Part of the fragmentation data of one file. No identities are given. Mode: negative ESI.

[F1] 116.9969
50.1119/55; 62.2296/59
64.4220/59; 66.7368/59
70.2079/52; 70.2261/284
71.3094/56; 99.9259/1000

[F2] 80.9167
55.9889/75; 64.9113/81
73.9463/76; 80.9165/1000

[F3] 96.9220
78.9588/1000

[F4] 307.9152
71.9720/1000; 185.1854/825
191.1212/773; 193.0337/938
278.3090/819

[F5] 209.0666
59.0129/1000; 69.9120/498
69.9295/126; 70.1007/452
127.8703/779; 129.8672/342
146.0820/556; 149.1009/912
164.8351/161; 165.8430/152

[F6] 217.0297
69.9936/173; 70.0000/546
87.0899/162; 96.9399/142
109.0989/155; 127.8698/1000
128.0445/159; 179.2070/129
213.1794/140

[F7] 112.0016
51.7441/186; 61.0837/205
64.6995/195; 70.1917/1000
77.6635/179; 86.1623/203

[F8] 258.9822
59.0580/80; 61.9878/182
69.9978/200; 78.9185/1000
237.2908/81

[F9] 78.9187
69.7997/26; 70.0429/14
78.9187/1000

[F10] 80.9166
69.9940/11; 80.9166/1000

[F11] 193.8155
158.8466/1000; 193.8155/441

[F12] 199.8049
68.9851/51; 89.0243/74
162.8390/1000; 164.8360/895
199.8048/818
